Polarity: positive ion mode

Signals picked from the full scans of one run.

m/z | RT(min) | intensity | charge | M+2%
833.470 | 3.27 | 1.3e4 | 1 | -
425.223 | 3.27 | 8.6e3 | - | -
417.241 | 3.27 | 7.8e3 | 2 | -
406.249 | 3.27 | 7.3e3 | - | -
428.227 | 3.27 | 6.2e3 | 2 | -
279.219 | 3.28 | 7.6e3 | 2 | -
553.781 | 3.28 | 8.1e3 | 2 | -
553.529 | 3.28 | 6.1e3 | 2 | -
256.168 | 3.28 | 5.8e3 | - | -
299.109 | 3.30 | 1.8e4 | 1 | -
447.764 | 3.31 | 2.5e4 | 2 | -
877.493 | 3.31 | 1.2e4 | 1 | -
428.261 | 3.31 | 7.1e3 | 2 | -
445.290 | 3.32 | 4.2e4 | 2 | -
872.539 | 3.32 | 2.3e4 | 1 | -
436.773 | 3.32 | 2.1e4 | 2 | -
447.235 | 3.32 | 9.1e3 | - | -
450.244 | 3.32 | 7.9e3 | 2 | -
185.114 | 3.33 | 2.5e4 | - | -
705.228 | 3.33 | 1.7e4 | - | -
846.069 | 3.33 | 1.3e4 | - | -
769.427 | 3.33 | 1.2e4 | - | -
939.962 | 3.33 | 7.5e3 | - | -
939.848 | 3.33 | 6.8e3 | - | -
846.170 | 3.34 | 1.1e4 | - | -
705.396 | 3.34 | 1.0e4 | - | -
769.614 | 3.34 | 5.9e3 | - | -
846.372 | 3.34 | 6.9e3 | - | -
939.741 | 3.34 | 6.2e3 | 3 | -
467.301 | 3.35 | 5.4e4 | 2 | -
916.563 | 3.35 | 2.1e4 | 1 | 12
769.250 | 3.35 | 1.9e4 | - | -
921.516 | 3.35 | 1.1e4 | 1 | -
469.248 | 3.35 | 8.3e3 | - | -
450.277 | 3.35 | 6.6e3 | - | -
461.264 | 3.35 | 6.2e3 | - | -
469.779 | 3.35 | 2.9e4 | 2 | -
240.150 | 3.35 | 2.5e4 | 1 | -
458.787 | 3.35 | 2.1e4 | 2 | -
832.797 | 3.35 | 1.1e4 | - | -
832.607 | 3.35 | 9.1e3 | - | -
472.259 | 3.35 | 8.3e3 | - | -
536.281 | 3.35 | 7.1e3 | 2 | -
279.096 | 3.36 | 8.5e3 | - | -
694.166 | 3.36 | 8.4e3 | - | -
939.969 | 3.36 | 7.1e3 | - | -
832.996 | 3.36 | 8.5e3 | - | -
694.339 | 3.36 | 6.4e3 | - | -
594.549 | 3.37 | 5.9e3 | - | -
255.942 | 3.37 | 1.4e4 | - | -
942.390 | 3.37 | 6.1e3 | 2 | -
940.081 | 3.37 | 5.6e3 | - | -
588.166 | 3.38 | 6.6e3 | - | -
489.314 | 3.38 | 7.0e4 | 2 | -
491.793 | 3.38 | 3.5e4 | 2 | -
480.803 | 3.38 | 2.3e4 | 2 | -
960.591 | 3.38 | 1.6e4 | 1 | 13
494.267 | 3.38 | 1.0e4 | - | -
965.546 | 3.38 | 9.4e3 | 1 | -
491.260 | 3.38 | 8.1e3 | - | -
472.289 | 3.38 | 7.0e3 | 2 | -
588.001 | 3.38 | 6.0e3 | - | -
819.445 | 3.39 | 9.3e3 | - | -
663.544 | 3.39 | 5.7e3 | - | -
819.691 | 3.39 | 1.7e4 | 2 | -
655.955 | 3.39 | 1.7e4 | - | -
656.158 | 3.39 | 1.7e4 | - | -
819.938 | 3.39 | 1.5e4 | - | -
656.357 | 3.39 | 9.6e3 | - | -
655.759 | 3.39 | 9.4e3 | - | -
656.558 | 3.39 | 5.6e3 | - | -
511.329 | 3.42 | 8.5e4 | 2 | -
513.804 | 3.42 | 4.0e4 | 2 | -
502.818 | 3.42 | 2.0e4 | 2 | -
513.273 | 3.42 | 7.9e3 | - | -
203.063 | 3.43 | 1.9e4 | 1 | -
272.936 | 3.43 | 9.7e3 | - | -
218.151 | 3.43 | 7.4e3 | - | -
805.386 | 3.43 | 5.7e3 | - | -
126.990 | 3.44 | 5.7e3 | - | -
255.945 | 3.44 | 1.6e4 | - | -
535.817 | 3.45 | 4.7e4 | 2 | -
524.827 | 3.45 | 2.2e4 | 2 | -
538.297 | 3.45 | 1.3e4 | 1 | -
535.288 | 3.45 | 7.5e3 | - | -
279.092 | 3.45 | 8.5e3 | - | -
557.829 | 3.47 | 5.2e4 | 2 | -
546.840 | 3.47 | 1.9e4 | 2 | -
560.309 | 3.47 | 1.1e4 | 2 | -
557.298 | 3.47 | 5.9e3 | - | -
538.325 | 3.48 | 6.9e3 | 1 | -
557.305 | 3.48 | 6.7e3 | - | -
304.247 | 3.48 | 1.2e4 | 1 | -
229.139 | 3.48 | 5.7e3 | - | -
184.002 | 3.49 | 1.7e4 | - | -
255.942 | 3.49 | 1.5e4 | - | -
272.936 | 3.50 | 9.1e3 | - | -
579.848 | 3.50 | 5.2e4 | 2 | -
568.854 | 3.50 | 1.8e4 | 2 | -
582.324 | 3.50 | 1.4e4 | 2 | -
579.311 | 3.50 | 6.2e3 | - | -
98.983 | 3.51 | 5.9e3 | - | -
362.889 | 3.52 | 2.8e4 | - | -
88.952 | 3.52 | 2.6e4 | - | -
198.940 | 3.52 | 2.0e4 | - | -
188.919 | 3.52 | 1.4e4 | - | -
318.878 | 3.52 | 1.4e4 | - | -
231.907 | 3.52 | 8.2e3 | - | -
273.955 | 3.52 | 7.8e3 | - | -
100.111 | 3.52 | 6.5e3 | - | -
167.012 | 3.52 | 2.2e4 | - | -
255.945 | 3.52 | 1.7e4 | - | -
158.961 | 3.52 | 9.0e3 | - | -
167.548 | 3.52 | 5.7e3 | - | -
601.859 | 3.53 | 4.8e4 | 2 | -
590.867 | 3.53 | 1.6e4 | 2 | -
604.335 | 3.53 | 1.2e4 | 2 | -
401.569 | 3.53 | 8.0e3 | 3 | -
582.352 | 3.53 | 6.7e3 | - | -
193.130 | 3.54 | 7.3e3 | - | -
171.148 | 3.54 | 5.5e4 | 1 | -
272.933 | 3.54 | 1.0e4 | - | -
712.047 | 3.55 | 7.0e3 | 3 | -
623.870 | 3.55 | 5.0e4 | 2 | -
678.778 | 3.55 | 1.8e4 | - | -
612.879 | 3.55 | 1.5e4 | 2 | -
626.346 | 3.55 | 1.2e4 | 2 | -
416.250 | 3.55 | 1.1e4 | 3 | -
421.921 | 3.55 | 1.1e4 | 3 | -
421.571 | 3.55 | 7.7e3 | - | -
420.275 | 3.55 | 7.6e3 | 3 | -
414.932 | 3.55 | 7.3e3 | 3 | -
423.227 | 3.55 | 5.9e3 | - | -
409.257 | 3.55 | 5.7e3 | - | -
678.576 | 3.56 | 2.4e4 | - | -
847.963 | 3.56 | 1.6e4 | 2 | -
678.374 | 3.56 | 1.2e4 | 1 | -
847.711 | 3.56 | 9.5e3 | 1 | -
679.176 | 3.56 | 8.0e3 | - | -
686.166 | 3.56 | 6.8e3 | - | -
848.213 | 3.56 | 1.7e4 | - | -
686.370 | 3.56 | 5.8e3 | - | -
678.971 | 3.57 | 1.4e4 | - | -
423.598 | 3.57 | 8.4e3 | 3 | -
645.884 | 3.58 | 4.2e4 | 2 | -
429.275 | 3.58 | 1.7e4 | 3 | -
434.948 | 3.58 | 1.6e4 | 3 | -
430.922 | 3.58 | 1.3e4 | 3 | -
634.895 | 3.58 | 1.3e4 | 2 | -
648.364 | 3.58 | 1.1e4 | 1 | -
436.249 | 3.58 | 9.3e3 | - | -
437.901 | 3.58 | 6.6e3 | - | -
436.600 | 3.58 | 1.4e4 | 3 | -
443.948 | 3.60 | 1.8e4 | 3 | -
272.936 | 3.60 | 9.9e3 | - | -
665.421 | 3.60 | 8.7e4 | 2 | -
667.894 | 3.60 | 4.2e4 | 2 | -
451.278 | 3.60 | 2.6e4 | 3 | -
449.626 | 3.60 | 2.6e4 | 3 | -
445.601 | 3.60 | 1.6e4 | 3 | -
656.904 | 3.60 | 1.2e4 | 2 | -
670.373 | 3.60 | 1.1e4 | 2 | -
239.966 | 3.60 | 1.0e4 | - | -
450.921 | 3.60 | 1.0e4 | - | -
438.272 | 3.60 | 9.2e3 | 3 | -
452.573 | 3.60 | 6.5e3 | - | -
97.991 | 3.61 | 5.4e4 | - | -
123.040 | 3.62 | 1.5e4 | - | -
460.278 | 3.62 | 1.4e4 | 3 | -
118.064 | 3.62 | 1.1e4 | 1 | -
237.002 | 3.62 | 5.9e3 | - | -
687.432 | 3.62 | 8.7e4 | 2 | -
464.301 | 3.62 | 4.0e4 | 3 | -
689.910 | 3.62 | 3.9e4 | 2 | -
465.950 | 3.62 | 3.4e4 | 3 | -
458.626 | 3.62 | 2.4e4 | 3 | -
149.058 | 3.62 | 1.5e4 | 1 | -
452.948 | 3.62 | 1.1e4 | - | -
465.599 | 3.62 | 1.0e4 | - | -
199.129 | 3.62 | 9.2e3 | - | -
467.250 | 3.62 | 8.1e3 | - | -
217.104 | 3.62 | 7.5e3 | - | -
692.387 | 3.63 | 1.2e4 | - | -
678.915 | 3.63 | 9.8e3 | 2 | -
646.572 | 3.63 | 1.4e4 | 2 | -
646.322 | 3.63 | 9.8e3 | 2 | -
467.954 | 3.64 | 8.1e3 | - | -
709.446 | 3.64 | 7.6e4 | 2 | -
478.975 | 3.64 | 5.4e4 | 1 | -
480.625 | 3.64 | 4.8e4 | 3 | -
711.923 | 3.64 | 3.9e4 | 2 | -
473.299 | 3.64 | 2.5e4 | 3 | -
482.278 | 3.64 | 1.8e4 | - | -
474.949 | 3.64 | 1.5e4 | 3 | -
714.400 | 3.64 | 1.1e4 | 2 | -
481.924 | 3.64 | 7.3e3 | - | -
479.642 | 3.65 | 1.3e4 | - | -
768.416 | 3.65 | 6.5e3 | - | -
494.950 | 3.66 | 1.2e4 | - | -
736.411 | 3.66 | 1.1e4 | 2 | -
